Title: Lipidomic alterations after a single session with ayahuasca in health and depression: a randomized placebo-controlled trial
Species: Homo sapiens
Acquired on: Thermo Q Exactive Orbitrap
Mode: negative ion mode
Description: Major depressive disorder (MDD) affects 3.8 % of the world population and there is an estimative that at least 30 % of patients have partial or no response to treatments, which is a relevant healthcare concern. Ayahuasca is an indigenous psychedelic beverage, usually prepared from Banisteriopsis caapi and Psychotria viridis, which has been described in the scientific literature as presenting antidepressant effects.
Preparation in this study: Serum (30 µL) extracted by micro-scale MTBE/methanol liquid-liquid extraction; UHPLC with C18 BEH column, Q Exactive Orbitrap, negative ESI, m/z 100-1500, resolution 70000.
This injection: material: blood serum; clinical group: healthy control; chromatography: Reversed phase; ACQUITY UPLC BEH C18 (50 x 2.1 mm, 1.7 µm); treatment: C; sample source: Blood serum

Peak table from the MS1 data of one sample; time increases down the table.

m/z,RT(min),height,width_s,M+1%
408.1507,12.85,2.4e5,3,-
369.1684,12.85,2.3e5,12,-
358.9618,12.85,2.2e5,9,-
478.2291,12.87,3.7e5,29,-
427.1740,12.87,2.1e5,11,-
314.1683,12.87,1.9e5,8,-
361.9892,12.87,1.8e5,6,-
293.1161,12.87,1.8e5,8,-
335.1266,12.88,4.0e5,74,-
311.1268,12.88,3.5e5,45,-
355.1526,12.88,3.1e5,36,-
233.1029,12.89,2.4e5,11,-
141.0226,12.89,1.7e5,10,-
277.1295,12.90,2.2e5,6,-
517.3002,12.90,2.1e5,6,-
297.1108,12.90,2.0e5,11,-
341.1370,12.91,4.1e5,73,-
519.1490,12.91,3.6e5,49,-
432.9506,12.91,2.0e5,11,-
349.1421,12.92,4.0e5,13,-
453.3950,12.92,2.7e5,13,-
409.1812,12.92,2.0e5,6,-
356.1714,12.92,1.8e5,11,-
367.1527,12.94,4.6e5,27,-
451.2106,12.94,4.5e5,109,-
335.2358,12.94,3.6e5,13,-
295.0953,12.94,3.4e5,54,-
525.2473,12.94,3.1e5,9,-
397.3321,12.94,2.5e5,5,-
227.0536,12.94,2.3e5,4,-
323.2205,12.94,2.1e5,11,-
211.0976,12.94,1.8e5,5,-
131.0713,12.94,1.7e5,6,-
293.0799,12.95,3.9e5,29,-
411.1789,12.95,3.9e5,67,-
139.0764,12.95,2.4e5,14,-
435.2155,12.95,2.3e5,3,-
156.9908,12.95,1.9e5,6,-
353.1734,12.96,3.0e5,63,-
391.1530,12.96,2.3e5,11,-
411.1612,12.96,2.1e5,6,-
588.3057,12.96,1.7e5,8,-
337.1422,12.97,4.0e5,29,-
295.1315,12.97,2.7e5,10,-
255.1603,12.97,2.6e5,26,-
152.9365,12.97,2.2e5,8,-
419.2285,12.97,2.1e5,5,-
320.1099,12.97,1.8e5,4,-
248.5817,12.97,1.7e5,10,-
197.9301,12.98,4.4e5,29,-
173.8855,12.98,4.3e5,15,-
206.9745,12.98,4.0e5,16,-
751.5682,12.98,3.9e5,7,-
323.0210,12.98,3.7e5,25,-
561.2875,12.98,3.5e5,13,-
509.2519,12.98,3.3e5,31,-
232.9120,12.98,3.2e5,13,-
491.2457,12.98,3.2e5,31,-
157.9082,12.98,3.0e5,13,-
323.1265,12.98,2.9e5,29,-
395.1476,12.98,2.8e5,29,-
436.1821,12.98,2.8e5,11,-
269.1395,12.98,2.8e5,16,-
146.8667,12.98,2.6e5,14,-
357.2281,12.98,2.6e5,11,-
179.9555,12.98,2.5e5,21,-
482.2241,12.98,2.4e5,8,-
465.1898,12.98,2.2e5,15,-
511.2309,12.98,1.9e5,6,-
423.1791,13.00,4.4e5,29,-
325.1422,13.00,3.9e5,43,-
395.1837,13.00,3.5e5,59,-
155.9110,13.00,3.5e5,9,-
279.1005,13.00,3.5e5,32,-
425.1948,13.00,2.8e5,6,-
421.1633,13.00,2.5e5,10,-
425.3273,13.00,2.4e5,12,-
319.1761,13.00,2.4e5,20,-
417.2495,13.00,2.4e5,13,-
319.1398,13.00,2.2e5,8,-
253.0848,13.00,2.1e5,9,-
333.1920,13.00,2.1e5,17,-
309.1110,13.01,4.4e5,29,-
369.1274,13.01,4.3e5,27,-
259.0823,13.01,3.8e5,19,-
108.9965,13.01,3.7e5,69,-
437.1949,13.01,3.6e5,34,-
200.9047,13.01,3.0e5,12,-
385.2596,13.01,2.4e5,11,-
413.1944,13.01,2.3e5,10,-
495.2371,13.01,2.3e5,10,-
492.2452,13.01,2.3e5,11,-
363.1576,13.01,1.9e5,7,-
329.1520,13.01,1.9e5,9,-
283.1186,13.02,2.7e5,19,-
438.1980,13.02,2.4e5,8,-
213.0154,13.02,2.1e5,6,-
325.2007,13.03,2.4e5,9,-
405.2128,13.03,2.2e5,4,-
407.1477,13.03,1.9e5,8,-
210.9452,13.03,1.7e5,6,-
277.9362,13.06,3.4e5,19,-
144.8696,13.06,2.8e5,16,-
435.2149,13.06,2.6e5,6,-
286.9689,13.06,2.3e5,18,-
486.3090,13.06,2.2e5,8,-
453.2261,13.06,2.2e5,4,-
395.1659,13.06,2.1e5,5,-
291.1452,13.06,2.0e5,14,-
329.1970,13.06,1.7e5,9,-
255.0876,13.07,2.7e5,54,-
377.1732,13.07,2.3e5,6,-
381.1320,13.07,2.3e5,14,-
449.1944,13.08,2.8e5,6,-
182.9499,13.08,2.6e5,19,-
479.3223,13.08,2.5e5,4,-
299.1136,13.08,2.3e5,23,-
243.0873,13.09,2.9e5,39,-
445.2569,13.09,2.5e5,11,-
473.2387,13.09,2.3e5,3,-
399.2025,13.09,2.2e5,26,-
112.0768,13.09,2.2e5,11,-
445.2077,13.09,1.9e5,6,-
375.2386,13.09,1.8e5,6,-
250.9170,13.09,1.8e5,5,-
315.2537,13.09,1.6e5,5,-
204.9937,13.10,4.9e5,12,-
187.0611,13.10,3.5e5,26,-
127.0400,13.10,2.4e5,15,-
434.2030,13.10,1.8e5,6,-
531.2828,13.11,2.4e5,11,-
127.9965,13.11,1.8e5,5,-
169.0506,13.13,4.1e5,26,-
327.1449,13.13,2.7e5,17,-
341.2228,13.13,2.1e5,8,-
367.2852,13.13,2.0e5,7,-
385.1872,13.15,2.6e5,19,-
282.9754,13.15,2.4e5,5,-
412.9806,13.15,2.3e5,11,-
101.0607,13.15,2.0e5,4,-
332.9204,13.16,4.7e5,18,-
359.9391,13.16,4.3e5,18,-
593.2766,13.16,3.5e5,21,-
543.2833,13.16,2.8e5,18,-
206.9944,13.16,1.9e5,10,-
269.1030,13.17,3.1e5,12,-
169.0169,13.17,2.3e5,14,-
367.2616,13.17,2.2e5,10,-
389.2903,13.17,1.9e5,7,-
470.2611,13.17,1.5e5,5,-
141.0110,13.18,5.0e5,12,-
354.0134,13.18,4.3e5,19,-
298.2467,13.18,2.4e5,7,-
517.3011,13.18,2.0e5,6,-
209.0671,13.20,3.8e5,29,-
365.9558,13.20,3.3e5,8,-
547.3113,13.20,3.0e5,18,-
519.2399,13.20,2.7e5,5,-
419.2282,13.20,2.4e5,11,-
340.9344,13.20,2.2e5,6,-
743.5422,13.20,2.0e5,6,-
778.5874,13.21,4.9e5,9,-
380.0325,13.21,4.5e5,23,-
338.9370,13.21,3.2e5,11,-
415.1971,13.21,3.2e5,14,-
561.3262,13.21,2.8e5,6,-
172.1424,13.21,2.6e5,22,-
127.9965,13.21,2.5e5,11,-
229.0716,13.21,2.2e5,16,-
215.1653,13.21,2.0e5,4,-
444.9846,13.22,4.2e5,13,-
301.0775,13.22,3.7e5,26,-
241.0699,13.22,3.5e5,11,-
125.0431,13.22,3.4e5,21,-
489.2696,13.22,2.7e5,13,-
127.0400,13.22,2.6e5,6,-
229.0447,13.22,2.6e5,5,-
429.2129,13.22,2.5e5,5,-
937.8967,13.22,2.4e5,12,-
242.0282,13.22,2.3e5,8,-
145.0869,13.22,2.2e5,10,-
414.9231,13.23,4.3e5,15,-
547.9898,13.23,3.9e5,14,-
334.9173,13.23,3.1e5,20,-
141.0613,13.23,2.9e5,32,-
197.9631,13.23,2.3e5,5,-
423.2608,13.23,2.0e5,7,-
341.1087,13.23,2.0e5,6,-
678.9577,13.23,1.9e5,6,-
198.9754,13.24,4.7e5,14,-
141.0215,13.24,4.4e5,23,-
602.9737,13.24,4.4e5,11,-
468.3082,13.24,4.1e5,23,-
258.9841,13.24,4.1e5,24,-
416.9200,13.24,3.8e5,13,-
225.9945,13.24,3.5e5,13,-
709.0207,13.24,3.0e5,17,-
203.0092,13.24,2.9e5,15,-
425.0533,13.24,2.8e5,21,-
684.5969,13.24,2.6e5,7,-
